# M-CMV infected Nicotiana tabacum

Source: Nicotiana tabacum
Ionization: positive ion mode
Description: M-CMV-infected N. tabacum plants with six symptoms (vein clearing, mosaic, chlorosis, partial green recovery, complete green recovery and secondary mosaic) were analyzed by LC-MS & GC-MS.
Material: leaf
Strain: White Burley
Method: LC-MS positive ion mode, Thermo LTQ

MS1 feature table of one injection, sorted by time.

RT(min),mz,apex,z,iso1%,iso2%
1.35,121.1,5.8e4,-,-,-
1.35,416.1,5.7e4,1,26,-
1.35,208.1,3.0e4,-,-,-
1.35,459.5,2.9e4,-,-,-
1.35,275.2,2.9e4,-,-,-
1.35,270.2,2.9e4,-,-,-
1.35,477.1,2.6e4,1,19,-
1.35,794.2,2.3e4,-,-,-
1.35,315.2,2.2e4,-,-,-
1.35,211.0,1.7e4,-,-,-
1.35,464.2,1.7e4,-,-,-
1.35,232.3,1.7e4,-,-,-
1.35,314.3,1.5e4,-,-,-
1.35,609.5,1.5e4,-,-,-
1.35,122.1,1.5e4,-,-,-
1.35,312.3,1.2e4,-,-,-
1.35,432.5,1.2e4,-,-,-
1.35,605.4,1.1e4,1,41,-
1.35,347.4,1.0e4,-,-,-
1.36,319.1,4.0e4,1,24,15
1.36,790.0,2.6e4,1,56,12
1.36,318.1,1.5e4,-,-,-
1.36,610.4,1.0e4,-,-,-
1.36,366.3,4.6e4,-,-,-
1.36,781.9,1.1e4,-,-,-
1.36,343.3,1.1e4,-,-,-
1.37,357.3,3.1e4,-,-,-
1.37,389.4,1.3e4,-,-,-
1.37,374.9,1.2e4,-,-,-
1.38,142.1,3.3e4,-,-,-
1.38,238.2,1.8e4,-,-,-
1.38,303.5,1.6e4,-,-,-
1.38,106.0,1.5e4,-,-,-
1.38,429.5,1.5e4,-,-,-
1.38,361.4,1.2e4,-,-,-
1.38,430.1,1.2e4,-,-,-
1.38,113.0,5.4e4,-,-,-
1.38,177.1,3.5e4,-,-,-
1.38,511.0,2.4e4,1,22,22
1.38,190.2,2.0e4,-,-,-
1.38,543.2,1.9e4,-,-,-
1.38,375.3,1.5e4,-,-,-
1.38,174.1,1.5e4,-,-,-
1.38,786.8,1.5e4,1,30,-
1.38,263.3,1.2e4,-,-,-
1.39,262.0,2.9e4,-,-,-
1.39,375.8,2.5e4,-,-,-
1.39,578.1,1.8e4,1,43,-
1.39,785.6,1.6e4,-,-,-
1.39,344.1,1.6e4,-,-,-
1.39,143.1,1.4e4,-,-,-
1.39,580.3,1.1e4,1,48,-
1.40,441.0,4.8e4,1,29,8
1.40,236.2,3.8e4,-,-,-
1.40,145.1,3.5e4,-,-,-
1.40,260.2,2.5e4,-,-,-
1.40,193.1,2.3e4,-,-,-
1.40,325.1,2.0e4,-,-,-
1.40,440.4,1.8e4,-,-,-
1.40,248.1,1.7e4,-,-,-
1.40,242.2,1.4e4,-,-,-
1.40,360.8,1.3e4,-,-,-
1.40,95.2,1.1e4,-,-,-
1.40,156.2,1.1e4,-,-,-
1.41,330.2,3.0e4,-,-,-
1.42,322.3,6.1e4,1,23,-
1.42,261.2,3.4e4,-,-,-
1.42,141.1,1.4e4,-,-,-
1.42,353.3,1.2e4,-,-,-
1.42,158.2,1.2e4,-,-,-
1.42,146.2,1.2e4,-,-,-
1.42,281.1,1.2e4,-,-,-
1.42,219.2,1.1e4,-,-,-
1.43,136.0,6.0e4,-,-,-
1.43,119.0,2.9e4,-,-,-
1.43,151.1,2.8e4,-,-,-
1.43,85.1,1.9e4,-,-,-
1.43,337.2,1.1e4,-,-,-
1.43,168.1,5.7e4,-,-,-
1.43,221.1,2.6e4,-,-,-
1.45,204.3,4.4e4,-,-,-
1.45,226.1,3.0e4,-,-,-
1.45,684.2,1.3e4,-,-,-
1.45,95.7,3.1e4,-,-,-
1.45,286.1,2.3e4,-,-,-
1.45,291.2,2.2e4,-,-,-
1.45,318.4,1.7e4,-,-,-
1.45,400.2,1.4e4,-,-,-
1.45,478.5,1.1e4,-,-,-
1.46,192.2,1.9e4,-,-,-
1.46,306.3,1.8e4,-,-,-
1.46,191.2,1.4e4,-,-,-
1.46,216.0,1.3e4,-,-,-
1.46,409.3,1.1e4,-,-,-
1.47,410.0,5.9e4,1,31,-
1.47,176.1,5.3e4,-,-,-
1.47,154.2,3.1e4,-,-,-
1.47,123.1,1.9e4,-,-,-
1.47,215.1,1.8e4,-,-,-
1.47,214.2,1.3e4,-,-,-
1.47,522.1,1.1e4,1,47,-
1.48,198.1,3.7e4,-,-,-
1.48,435.3,1.8e4,1,10,-
1.48,288.2,1.6e4,-,-,-
1.48,474.5,1.2e4,-,-,-
1.48,234.1,1.1e4,-,-,-
1.48,199.0,2.3e4,-,-,-
1.48,217.1,2.0e4,-,-,-
1.48,212.2,1.8e4,-,-,-
1.48,475.5,1.8e4,-,-,-
1.49,195.9,5.6e4,-,-,-
1.49,101.1,1.7e4,-,-,-
1.49,200.1,1.5e4,-,-,-
1.49,197.0,1.4e4,-,-,-
1.49,324.6,1.1e4,-,-,-
1.49,105.1,1.1e4,-,-,-
1.50,284.2,3.0e4,-,-,-
1.50,97.9,1.6e4,-,-,-
1.50,237.2,1.2e4,-,-,-
1.50,314.1,1.0e4,-,-,-
1.50,82.8,2.8e4,-,-,-
1.50,401.2,2.4e4,1,28,-
1.50,218.1,1.9e4,-,-,-
1.50,289.2,1.9e4,-,-,-
1.50,297.1,1.3e4,-,-,-
1.50,219.1,1.2e4,-,-,-
1.50,501.2,1.2e4,1,46,-
1.50,333.2,1.2e4,-,-,-
1.50,292.2,1.1e4,-,-,-
1.50,369.2,1.0e4,-,-,-
1.51,89.1,5.3e4,-,-,-
1.51,157.1,4.8e4,-,-,-
1.51,265.3,2.2e4,-,-,-
1.51,588.7,1.5e4,-,-,-
1.51,327.2,1.1e4,-,-,-
1.52,208.0,3.8e4,-,-,-
1.52,588.0,2.8e4,-,-,-
1.52,587.2,2.8e4,-,-,-
1.52,583.8,2.7e4,-,-,-
1.52,454.0,1.9e4,1,29,-
1.52,492.2,1.2e4,1,39,-
1.52,410.0,3.1e4,-,-,-
1.52,367.2,3.0e4,-,-,-
1.52,86.0,2.3e4,-,-,-
1.52,368.1,2.2e4,-,-,-
1.52,580.9,1.8e4,-,-,-
1.53,337.3,5.6e4,1,24,-
1.53,262.3,4.1e4,-,-,-
1.53,154.1,2.5e4,-,-,-
1.53,346.3,2.4e4,-,-,-
1.53,344.1,1.9e4,-,-,-
1.53,345.5,1.9e4,-,-,-
1.53,275.3,1.6e4,-,-,-
1.53,315.3,1.5e4,-,-,-
1.53,410.9,1.4e4,-,-,-
1.53,370.3,1.1e4,-,-,-
1.53,365.1,1.0e4,-,-,-
1.53,362.2,1.0e4,-,-,-
1.55,229.2,1.8e4,-,-,-
1.55,284.0,5.0e4,1,19,-
1.55,124.1,3.6e4,-,-,-
1.55,305.2,1.1e4,-,-,-
1.56,552.3,4.2e4,1,42,15
1.56,224.1,2.5e4,-,-,-
1.56,314.1,2.0e4,-,-,-
1.56,269.2,1.9e4,-,-,-
1.56,166.1,1.9e4,-,-,-
1.56,446.1,1.8e4,-,-,-
1.56,236.1,1.7e4,-,-,-
1.56,300.2,1.7e4,-,-,-
1.56,404.2,1.7e4,1,34,-
1.56,375.3,1.6e4,-,-,-
1.56,252.0,1.4e4,-,-,-
1.56,209.2,1.1e4,-,-,-
1.57,180.1,6.1e4,-,-,-
1.57,680.2,2.8e4,1,27,-
1.57,200.1,1.6e4,-,-,-
1.57,131.1,1.3e4,-,-,-
1.57,302.2,1.3e4,-,-,-
1.57,247.2,1.3e4,-,-,-
1.57,192.1,1.1e4,-,-,-
1.58,261.2,1.1e4,-,-,-
1.58,256.3,2.4e4,-,-,-
1.58,319.1,2.1e4,1,26,-
1.58,115.1,1.3e4,-,-,-
1.58,291.3,1.1e4,-,-,-
1.59,304.1,4.0e4,-,-,-
1.59,210.0,2.8e4,-,-,-
1.59,239.1,1.4e4,-,-,-
1.59,219.1,1.4e4,-,-,-
1.59,103.0,1.3e4,-,-,-
1.59,301.2,1.3e4,-,-,-
1.59,436.5,1.2e4,-,-,-
1.59,246.1,1.2e4,-,-,-
1.59,190.1,1.2e4,-,-,-
1.60,122.1,3.3e4,-,-,-
1.60,189.1,2.7e4,-,-,-
1.60,294.1,2.2e4,-,-,-
1.60,152.1,2.0e4,-,-,-
1.60,123.1,1.2e4,-,-,-
